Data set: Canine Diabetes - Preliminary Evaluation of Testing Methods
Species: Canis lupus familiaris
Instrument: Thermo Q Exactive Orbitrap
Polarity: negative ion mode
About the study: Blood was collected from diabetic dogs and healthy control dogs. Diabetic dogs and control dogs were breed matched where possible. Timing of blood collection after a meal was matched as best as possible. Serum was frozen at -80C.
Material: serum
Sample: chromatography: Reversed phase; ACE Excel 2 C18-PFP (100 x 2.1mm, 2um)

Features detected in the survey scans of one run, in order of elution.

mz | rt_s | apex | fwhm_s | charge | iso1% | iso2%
232.117 | 494 | 2.2e5 | 2 | 1 | 18 | -
245.049 | 494 | 1.4e5 | 2 | 1 | 14 | -
92.007 | 494 | 2.2e5 | 36 | - | - | -
273.007 | 494 | 2.2e5 | 3 | 1 | 12 | -
279.990 | 495 | 3.8e5 | 4 | 1 | 11 | -
145.087 | 495 | 1.0e5 | 3 | - | - | -
79.957 | 495 | 8.1e4 | 4 | - | - | -
269.961 | 495 | 1.1e5 | 4 | 1 | 11 | 34
341.960 | 495 | 8.3e4 | 3 | - | - | -
158.082 | 496 | 4.4e5 | 3 | 1 | 7 | -
306.102 | 496 | 2.3e5 | 2 | 1 | 10 | 7
260.054 | 496 | 4.5e5 | 2 | 1 | 12 | -
301.039 | 496 | 3.0e5 | 3 | 1 | 13 | 4
322.024 | 496 | 1.1e5 | 2 | 1 | 11 | -
250.025 | 496 | 9.2e4 | 2 | 1 | 14 | 33
74.024 | 496 | 8.6e4 | 2 | - | - | -
228.043 | 496 | 7.6e4 | 2 | - | - | -
292.122 | 497 | 1.7e5 | 2 | 1 | 18 | -
250.072 | 497 | 1.2e5 | 2 | 1 | 16 | -
203.083 | 498 | 7.7e4 | 2 | 1 | 14 | -
92.928 | 498 | 7.4e4 | 36 | - | - | -
119.947 | 499 | 1.1e5 | 49 | - | - | -
332.125 | 499 | 9.1e4 | 2 | 1 | 18 | -
171.066 | 499 | 1.0e5 | 2 | - | - | -
263.023 | 499 | 7.2e4 | 3 | 1 | 10 | -
247.119 | 500 | 2.3e5 | 2 | 1 | 12 | -
288.099 | 500 | 1.1e5 | 2 | 1 | 15 | -
202.108 | 500 | 1.3e5 | 2 | 1 | 10 | -
325.090 | 501 | 2.2e5 | 3 | 1 | 15 | 7
245.012 | 501 | 4.4e5 | 3 | 1 | 11 | 4
133.968 | 501 | 8.3e4 | 88 | - | - | -
213.964 | 502 | 1.7e5 | 3 | 1 | 8 | 10
232.915 | 502 | 1.1e5 | 24 | - | - | -
225.113 | 502 | 2.9e5 | 2 | 1 | 12 | -
308.117 | 502 | 2.7e5 | 2 | 1 | 14 | 5
543.281 | 503 | 8.4e4 | 2 | 1 | 32 | -
92.025 | 504 | 1.6e5 | 13 | - | - | -
176.072 | 505 | 3.5e5 | 3 | 1 | 11 | -
132.082 | 505 | 2.0e5 | 3 | 1 | 10 | -
271.070 | 505 | 1.1e5 | 3 | 1 | 19 | -
202.109 | 506 | 2.2e5 | 2 | 1 | 11 | -
217.108 | 506 | 1.5e5 | 2 | 1 | 9 | -
207.077 | 506 | 8.6e4 | 2 | 1 | 10 | -
75.026 | 506 | 2.3e5 | 1 | - | - | -
302.115 | 506 | 1.5e5 | 2 | 1 | 17 | -
187.007 | 506 | 7.4e4 | 3 | - | - | -
231.008 | 507 | 7.9e4 | 3 | - | - | -
75.027 | 507 | 4.7e5 | 1 | 1 | 3 | 5
334.028 | 507 | 4.1e5 | 2 | 1 | 13 | 4
262.028 | 507 | 3.0e5 | 2 | 1 | 13 | 37
84.045 | 507 | 2.3e5 | 2 | - | - | -
409.147 | 507 | 1.4e5 | 2 | 1 | 30 | 13
240.047 | 507 | 1.4e5 | 2 | - | - | -
431.129 | 507 | 1.3e5 | 1 | 1 | 19 | 10
402.015 | 507 | 1.1e5 | 2 | 1 | 16 | -
289.047 | 507 | 7.3e4 | 2 | - | - | -
340.045 | 507 | 2.4e5 | 2 | 1 | 11 | -
220.065 | 507 | 1.3e5 | 3 | - | - | -
197.963 | 508 | 8.1e4 | 48 | - | - | -
170.944 | 508 | 8.1e4 | 51 | - | - | -
537.197 | 509 | 1.8e5 | 2 | 1 | 28 | 7
336.052 | 509 | 8.2e4 | 2 | 1 | 14 | -
233.043 | 510 | 4.0e5 | 2 | 1 | 11 | -
223.014 | 510 | 9.3e4 | 2 | - | - | -
295.013 | 510 | 9.1e4 | 2 | - | - | -
315.135 | 510 | 8.8e4 | 2 | - | - | -
172.098 | 510 | 9.6e4 | 2 | - | - | -
170.833 | 510 | 9.9e4 | 3 | - | - | -
312.024 | 510 | 8.3e4 | 3 | - | - | -
487.155 | 511 | 5.3e5 | 2 | 1 | 21 | 5
290.041 | 511 | 4.3e5 | 3 | 1 | 10 | 31
384.023 | 511 | 2.0e5 | 2 | 1 | 12 | -
257.934 | 511 | 1.5e5 | 2 | 1 | 7 | -
71.013 | 511 | 1.3e5 | 2 | - | - | -
362.041 | 511 | 1.2e5 | 2 | 1 | 18 | -
316.035 | 511 | 5.7e5 | 2 | 1 | 13 | -
164.836 | 511 | 5.6e5 | 3 | - | - | -
114.019 | 511 | 4.7e5 | 2 | 1 | 6 | -
322.052 | 511 | 4.2e5 | 3 | 1 | 11 | -
158.847 | 511 | 1.2e5 | 3 | - | - | -
509.135 | 511 | 1.0e5 | 2 | 1 | 16 | -
241.962 | 511 | 7.2e4 | 2 | - | - | -
166.833 | 511 | 7.0e4 | 3 | - | - | -
128.878 | 511 | 7.5e4 | 3 | - | - | -
243.033 | 512 | 5.7e5 | 3 | 1 | 11 | -
170.871 | 512 | 2.3e5 | 3 | - | - | -
172.868 | 512 | 1.3e5 | 3 | - | - | -
126.881 | 512 | 1.2e5 | 3 | - | - | -
184.098 | 512 | 6.8e4 | 2 | - | - | -
179.038 | 512 | 1.5e5 | 3 | 1 | 15 | -
361.223 | 512 | 1.4e5 | 2 | - | - | -
301.039 | 513 | 1.3e5 | 3 | 1 | 15 | -
151.040 | 513 | 5.7e5 | 2 | 1 | 8 | -
92.025 | 513 | 1.7e5 | 11 | - | - | -
107.050 | 513 | 1.3e5 | 2 | 1 | 9 | -
195.064 | 513 | 4.9e5 | 2 | 1 | 9 | -
212.002 | 513 | 1.3e5 | 4 | - | - | -
263.051 | 513 | 8.6e4 | 2 | - | - | -
257.034 | 514 | 1.4e5 | 2 | 1 | 11 | -
175.097 | 514 | 1.1e5 | 10 | 1 | 11 | -
318.101 | 514 | 7.5e4 | 3 | 1 | 13 | -
359.038 | 514 | 7.0e4 | 2 | 1 | 17 | -
305.031 | 514 | 6.9e4 | 2 | - | - | -
237.044 | 514 | 4.1e5 | 2 | 1 | 12 | 32
129.976 | 514 | 1.1e5 | 8 | - | - | -
119.947 | 515 | 1.1e5 | 8 | - | - | -
170.944 | 515 | 8.6e4 | 19 | - | - | -
344.893 | 515 | 2.4e5 | 4 | 1 | 11 | -
232.028 | 516 | 2.2e5 | 3 | 1 | 10 | -
317.075 | 516 | 9.3e4 | 2 | 1 | 16 | -
190.051 | 516 | 8.8e4 | 2 | - | - | -
92.928 | 516 | 7.7e4 | 11 | - | - | -
104.954 | 516 | 2.0e5 | 21 | - | - | -
512.268 | 518 | 8.8e4 | 2 | 1 | 29 | -
277.033 | 518 | 6.8e4 | 2 | - | - | -
361.223 | 518 | 2.3e5 | 2 | 1 | 25 | 4
322.982 | 519 | 1.2e5 | 4 | 1 | 11 | -
206.082 | 519 | 7.4e4 | 2 | 1 | 7 | -
198.087 | 520 | 8.1e4 | 2 | - | - | -
260.054 | 520 | 7.9e4 | 2 | 1 | 13 | -
254.994 | 520 | 5.9e5 | 4 | 1 | 10 | 4
107.049 | 520 | 2.3e5 | 4 | 1 | 8 | -
316.965 | 520 | 1.7e5 | 4 | 1 | 15 | 3
244.966 | 520 | 1.6e5 | 4 | 1 | 10 | 40
397.003 | 520 | 7.1e4 | 3 | 1 | 16 | -
271.985 | 520 | 1.0e5 | 4 | - | - | -
79.957 | 520 | 9.7e4 | 4 | - | - | -
166.924 | 521 | 2.1e5 | 140 | - | - | -
194.082 | 522 | 6.9e4 | 2 | 1 | 15 | -
361.223 | 523 | 5.5e5 | 3 | 1 | 20 | 3
226.018 | 523 | 2.3e5 | 4 | 1 | 9 | -
530.279 | 523 | 1.3e5 | 2 | 1 | 30 | -
237.043 | 523 | 1.5e5 | 2 | 1 | 19 | 30
217.108 | 523 | 1.2e5 | 3 | 1 | 11 | -
428.092 | 523 | 1.2e5 | 2 | 1 | 25 | -
231.033 | 524 | 2.9e5 | 3 | 1 | 10 | 5
147.045 | 524 | 1.1e5 | 2 | - | - | -
295.014 | 524 | 1.0e5 | 2 | 1 | 13 | -
223.014 | 524 | 9.5e4 | 2 | - | - | -
261.134 | 524 | 8.0e4 | 2 | 1 | 17 | -
233.043 | 524 | 4.3e5 | 2 | 1 | 13 | -
248.096 | 524 | 1.4e5 | 3 | 1 | 15 | -
182.988 | 525 | 3.3e5 | 23 | 1 | 4 | -
92.025 | 525 | 1.9e5 | 15 | - | - | -
254.013 | 525 | 8.2e4 | 3 | 1 | 27 | -
258.981 | 526 | 2.1e5 | 3 | 1 | 10 | 33
336.997 | 526 | 1.4e5 | 3 | 1 | 15 | -
79.956 | 526 | 1.3e5 | 4 | - | - | -
286.000 | 526 | 1.0e5 | 4 | 1 | 13 | -
330.980 | 526 | 2.1e5 | 3 | 1 | 12 | 7
96.959 | 526 | 2.3e5 | 4 | - | - | -
228.994 | 526 | 9.1e4 | 24 | - | - | -
274.070 | 526 | 1.8e5 | 2 | 1 | 12 | -
530.279 | 527 | 3.1e5 | 2 | 1 | 30 | 9
93.008 | 527 | 9.6e4 | 399 | - | - | -
157.087 | 527 | 7.2e4 | 15 | - | - | -
279.044 | 527 | 7.1e4 | 3 | 1 | 21 | -
178.949 | 528 | 1.2e5 | 140 | - | - | -
175.959 | 528 | 1.8e5 | 140 | - | - | -
317.113 | 528 | 8.9e4 | 2 | 1 | 16 | -
151.040 | 528 | 1.1e5 | 4 | - | - | -
441.122 | 529 | 8.0e4 | 2 | 1 | 23 | -
347.134 | 529 | 8.7e4 | 2 | 1 | 15 | -
246.008 | 530 | 1.8e5 | 3 | - | - | -
168.836 | 531 | 9.7e4 | 4 | - | - | -
170.833 | 531 | 1.4e5 | 4 | - | - | -
79.954 | 531 | 9.5e4 | 3 | - | - | -
161.842 | 531 | 7.9e4 | 3 | - | - | -
264.971 | 532 | 5.7e5 | 4 | - | - | -
170.871 | 532 | 4.2e5 | 3 | - | - | -
200.130 | 532 | 3.7e5 | 2 | 1 | 12 | -
172.868 | 532 | 2.4e5 | 3 | - | - | -
126.881 | 532 | 2.0e5 | 3 | - | - | -
266.967 | 532 | 1.9e5 | 5 | 1 | 15 | -
158.847 | 532 | 1.7e5 | 3 | - | - | -
326.941 | 532 | 1.1e5 | 4 | - | - | -
166.833 | 532 | 1.1e5 | 3 | - | - | -
437.013 | 532 | 5.7e5 | 3 | 1 | 23 | 9
415.031 | 532 | 3.4e5 | 3 | 1 | 26 | -
404.957 | 532 | 1.9e5 | 4 | 1 | 16 | -
128.878 | 532 | 1.1e5 | 3 | - | - | -
498.983 | 532 | 1.1e5 | 3 | 1 | 27 | 8
172.831 | 532 | 1.0e5 | 4 | - | - | -
505.000 | 532 | 7.3e4 | 3 | 1 | 17 | -
304.989 | 532 | 6.8e4 | 4 | - | - | -
342.987 | 532 | 3.2e5 | 5 | 1 | 15 | -
352.942 | 532 | 1.5e5 | 4 | 1 | 18 | 20
154.974 | 532 | 8.2e4 | 171 | - | - | -
299.064 | 532 | 1.7e5 | 2 | 1 | 12 | -
291.990 | 532 | 1.6e5 | 5 | 1 | 7 | -
201.113 | 532 | 1.1e5 | 3 | - | - | -
195.067 | 532 | 9.1e4 | 2 | - | - | -
135.045 | 532 | 1.3e5 | 2 | - | - | -
261.008 | 532 | 7.4e4 | 3 | - | - | -
207.323 | 532 | 6.8e4 | 1 | - | - | -
159.103 | 533 | 3.2e5 | 2 | 1 | 9 | -
261.134 | 533 | 4.8e5 | 2 | 1 | 13 | -
280.993 | 533 | 3.2e5 | 2 | 1 | 15 | 95
236.093 | 534 | 3.6e5 | 2 | 1 | 15 | -
246.088 | 534 | 8.1e4 | 2 | - | - | -
